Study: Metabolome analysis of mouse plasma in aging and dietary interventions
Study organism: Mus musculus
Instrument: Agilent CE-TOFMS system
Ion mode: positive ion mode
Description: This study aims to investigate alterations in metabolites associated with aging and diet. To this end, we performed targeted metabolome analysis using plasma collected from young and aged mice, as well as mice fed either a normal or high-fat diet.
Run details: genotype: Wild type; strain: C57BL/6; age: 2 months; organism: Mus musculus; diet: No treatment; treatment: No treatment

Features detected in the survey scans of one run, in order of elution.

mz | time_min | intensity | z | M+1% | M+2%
68.020 | 8.81 | 4.1e3 | - | - | -
162.995 | 8.81 | 3.4e3 | - | - | -
59.047 | 8.84 | 2.5e3 | - | - | -
149.011 | 8.85 | 2.1e4 | - | - | -
66.422 | 8.85 | 5.4e3 | - | - | -
153.029 | 8.85 | 4.5e3 | - | - | -
68.023 | 8.87 | 3.9e3 | - | - | -
64.979 | 8.88 | 2.4e3 | - | - | -
65.846 | 8.89 | 1.1e4 | - | - | -
66.328 | 8.89 | 6.4e3 | - | - | -
107.069 | 8.90 | 3.3e3 | - | - | -
152.129 | 8.91 | 3.1e3 | - | - | -
65.514 | 8.92 | 2.4e4 | - | - | -
67.351 | 8.96 | 2.5e3 | - | - | -
65.897 | 8.97 | 9.9e3 | - | - | -
385.291 | 8.97 | 2.7e3 | - | - | -
203.078 | 8.98 | 1.1e4 | 1 | 22 | 14
101.012 | 8.98 | 9.3e3 | - | - | -
137.032 | 8.98 | 8.1e3 | - | - | -
165.023 | 8.98 | 4.4e3 | - | - | -
163.048 | 8.98 | 4.4e3 | - | - | -
119.020 | 8.98 | 4.1e3 | - | - | -
104.005 | 8.98 | 3.5e3 | - | - | -
66.756 | 8.99 | 3.8e3 | - | - | -
66.615 | 9.00 | 4.3e3 | - | - | -
167.023 | 9.01 | 1.6e4 | - | - | -
134.997 | 9.01 | 3.9e3 | - | - | -
66.160 | 9.02 | 1.2e4 | - | - | -
66.418 | 9.02 | 5.8e3 | - | - | -
66.879 | 9.02 | 3.5e3 | - | - | -
67.021 | 9.02 | 3.2e3 | - | - | -
149.011 | 9.04 | 2.2e4 | - | - | -
311.260 | 9.04 | 4.2e3 | - | - | -
151.090 | 9.04 | 4.0e3 | - | - | -
162.995 | 9.04 | 3.7e3 | - | - | -
66.230 | 9.05 | 8.1e3 | - | - | -
68.072 | 9.05 | 2.5e3 | - | - | -
66.029 | 9.06 | 8.4e3 | - | - | -
297.245 | 9.06 | 2.6e3 | - | - | -
149.007 | 9.07 | 1.8e4 | - | - | -
267.228 | 9.07 | 2.8e3 | - | - | -
66.408 | 9.08 | 6.0e3 | - | - | -
66.277 | 9.09 | 7.6e3 | - | - | -
65.724 | 9.11 | 1.4e4 | - | - | -
288.254 | 9.11 | 7.0e3 | - | - | -
151.095 | 9.11 | 3.7e3 | - | - | -
65.911 | 9.15 | 1.0e4 | - | - | -
68.072 | 9.15 | 2.5e3 | - | - | -
135.002 | 9.17 | 4.9e3 | - | - | -
162.995 | 9.17 | 2.9e3 | - | - | -
165.058 | 9.19 | 2.6e3 | - | - | -
68.022 | 9.20 | 4.1e3 | - | - | -
67.209 | 9.21 | 3.0e3 | - | - | -
107.069 | 9.22 | 4.0e3 | - | - | -
51.106 | 9.26 | 2.7e3 | - | - | -
297.245 | 9.28 | 2.5e3 | - | - | -
134.997 | 9.30 | 4.2e3 | - | - | -
151.090 | 9.31 | 3.5e3 | - | - | -
162.990 | 9.31 | 3.1e3 | - | - | -
107.072 | 9.32 | 3.7e3 | - | - | -
65.977 | 9.34 | 8.6e3 | - | - | -
97.211 | 9.35 | 2.5e3 | - | - | -
65.719 | 9.38 | 1.4e4 | - | - | -
87.080 | 9.38 | 2.6e3 | - | - | -
385.291 | 9.38 | 2.5e3 | - | - | -
151.096 | 9.39 | 3.9e3 | - | - | -
66.254 | 9.41 | 7.7e3 | - | - | -
162.990 | 9.42 | 2.7e3 | - | - | -
66.869 | 9.45 | 3.4e3 | - | - | -
64.980 | 9.45 | 2.5e3 | - | - | -
68.019 | 9.47 | 4.0e3 | - | - | -
135.002 | 9.47 | 3.9e3 | - | - | -
87.084 | 9.47 | 2.4e3 | - | - | -
65.724 | 9.49 | 1.4e4 | - | - | -
65.752 | 9.51 | 1.4e4 | - | - | -
297.239 | 9.52 | 2.4e3 | - | - | -
151.096 | 9.54 | 3.5e3 | - | - | -
66.827 | 9.54 | 3.5e3 | - | - | -
149.007 | 9.55 | 1.6e4 | - | - | -
67.233 | 9.55 | 2.7e3 | - | - | -
66.794 | 9.56 | 3.6e3 | - | - | -
66.545 | 9.58 | 4.8e3 | - | - | -
421.354 | 9.62 | 3.1e3 | - | - | -
66.997 | 9.62 | 3.0e3 | - | - | -
83.149 | 9.62 | 3.0e3 | - | - | -
151.090 | 9.67 | 3.6e3 | - | - | -
66.352 | 9.68 | 6.4e3 | - | - | -
66.502 | 9.69 | 4.9e3 | - | - | -
425.219 | 9.72 | 7.6e3 | - | - | -
134.997 | 9.72 | 4.2e3 | - | - | -
297.245 | 9.72 | 2.8e3 | - | - | -
385.291 | 9.72 | 2.7e3 | - | - | -
149.011 | 9.74 | 2.1e4 | - | - | -
162.990 | 9.74 | 3.7e3 | - | - | -
67.030 | 9.74 | 3.0e3 | - | - | -
377.329 | 9.78 | 3.6e3 | - | - | -
66.568 | 9.79 | 4.8e3 | - | - | -
66.709 | 9.79 | 4.1e3 | - | - | -
311.260 | 9.80 | 3.7e3 | - | - | -
197.229 | 9.80 | 3.0e3 | - | - | -
107.072 | 9.81 | 3.8e3 | - | - | -
83.149 | 9.81 | 2.8e3 | - | - | -
74.136 | 9.81 | 2.7e3 | - | - | -
151.095 | 9.82 | 3.4e3 | - | - | -
66.902 | 9.85 | 3.5e3 | - | - | -
267.234 | 9.85 | 2.6e3 | - | - | -
117.011 | 9.87 | 3.1e3 | - | - | -
65.752 | 9.88 | 1.3e4 | - | - | -
66.610 | 9.89 | 4.7e3 | - | - | -
425.213 | 9.90 | 6.9e3 | - | - | -
68.023 | 9.90 | 4.2e3 | - | - | -
68.018 | 9.92 | 4.1e3 | - | - | -
162.995 | 9.92 | 2.7e3 | - | - | -
149.007 | 9.94 | 1.9e4 | 1 | 6 | -
151.090 | 9.94 | 3.5e3 | - | - | -
97.211 | 9.96 | 3.8e3 | - | - | -
66.799 | 9.96 | 3.7e3 | - | - | -
83.149 | 9.98 | 2.7e3 | - | - | -
66.935 | 9.99 | 3.4e3 | - | - | -
66.992 | 10.00 | 3.2e3 | - | - | -
66.408 | 10.02 | 5.7e3 | - | - | -
151.096 | 10.04 | 3.7e3 | - | - | -
51.106 | 10.06 | 2.8e3 | - | - | -
66.024 | 10.07 | 8.8e3 | - | - | -
135.002 | 10.09 | 3.7e3 | - | - | -
62.061 | 10.10 | 5.2e3 | - | - | -
151.090 | 10.12 | 3.2e3 | - | - | -
66.686 | 10.14 | 4.1e3 | - | - | -
66.747 | 10.14 | 3.9e3 | - | - | -
162.990 | 10.14 | 3.1e3 | - | - | -
67.322 | 10.15 | 2.5e3 | - | - | -
87.080 | 10.15 | 2.4e3 | - | - | -
66.019 | 10.16 | 8.4e3 | - | - | -
67.299 | 10.16 | 2.6e3 | - | - | -
66.427 | 10.19 | 5.5e3 | - | - | -
66.662 | 10.20 | 4.2e3 | - | - | -
66.888 | 10.20 | 3.6e3 | - | - | -
66.827 | 10.21 | 4.0e3 | - | - | -
83.149 | 10.22 | 2.9e3 | - | - | -
162.995 | 10.24 | 2.8e3 | - | - | -
151.091 | 10.25 | 3.6e3 | - | - | -
297.239 | 10.27 | 2.7e3 | - | - | -
149.011 | 10.28 | 2.0e4 | 1 | 4 | -
135.002 | 10.28 | 3.9e3 | - | - | -
65.920 | 10.29 | 9.7e3 | - | - | -
66.747 | 10.29 | 3.9e3 | - | - | -
162.990 | 10.29 | 3.0e3 | - | - | -
311.254 | 10.30 | 4.7e3 | - | - | -
117.011 | 10.32 | 2.9e3 | - | - | -
66.159 | 10.35 | 1.3e4 | - | - | -
66.230 | 10.35 | 8.1e3 | - | - | -
151.096 | 10.37 | 3.7e3 | - | - | -
107.072 | 10.42 | 3.9e3 | - | - | -
297.245 | 10.44 | 2.6e3 | 1 | 23 | -
66.747 | 10.46 | 4.2e3 | - | - | -
151.091 | 10.48 | 3.8e3 | - | - | -
67.238 | 10.48 | 2.7e3 | - | - | -
162.990 | 10.49 | 3.5e3 | - | - | -
134.997 | 10.50 | 4.0e3 | - | - | -
151.144 | 10.52 | 1.2e4 | - | - | -
175.145 | 10.52 | 6.4e3 | - | - | -
97.211 | 10.52 | 5.0e3 | - | - | -
83.149 | 10.52 | 3.1e3 | - | - | -
65.902 | 10.54 | 9.9e3 | - | - | -
60.082 | 10.54 | 9.7e3 | - | - | -
66.352 | 10.55 | 6.3e3 | - | - | -
67.025 | 10.56 | 3.0e3 | - | - | -
74.135 | 10.58 | 2.6e3 | - | - | -
68.018 | 10.60 | 4.1e3 | - | - | -
149.007 | 10.61 | 2.1e4 | - | - | -
66.404 | 10.61 | 5.6e3 | - | - | -
66.160 | 10.62 | 1.3e4 | - | - | -
151.090 | 10.62 | 3.4e3 | - | - | -
67.219 | 10.62 | 2.9e3 | - | - | -
66.813 | 10.64 | 3.6e3 | - | - | -
87.084 | 10.64 | 2.5e3 | - | - | -
66.784 | 10.65 | 3.8e3 | - | - | -
183.215 | 10.65 | 2.5e3 | - | - | -
152.130 | 10.66 | 3.6e3 | - | - | -
66.587 | 10.68 | 4.7e3 | - | - | -
151.095 | 10.68 | 3.6e3 | - | - | -
167.019 | 10.69 | 2.4e4 | - | - | -
162.990 | 10.69 | 5.5e3 | - | - | -
68.023 | 10.69 | 4.1e3 | - | - | -
84.962 | 10.69 | 3.7e3 | - | - | -
165.058 | 10.69 | 3.4e3 | - | - | -
165.013 | 10.69 | 2.6e3 | - | - | -
134.997 | 10.70 | 8.3e3 | - | - | -
162.995 | 10.70 | 5.0e3 | - | - | -
66.559 | 10.72 | 4.8e3 | - | - | -
117.011 | 10.74 | 2.8e3 | - | - | -
135.002 | 10.75 | 4.1e3 | - | - | -
68.071 | 10.76 | 2.6e3 | - | - | -
66.394 | 10.77 | 5.9e3 | - | - | -
66.024 | 10.78 | 8.8e3 | - | - | -
64.984 | 10.78 | 2.9e3 | - | - | -
71.071 | 10.79 | 7.7e3 | - | - | -
151.096 | 10.79 | 4.1e3 | - | - | -
141.111 | 10.79 | 3.8e3 | - | - | -
57.054 | 10.79 | 3.6e3 | - | - | -
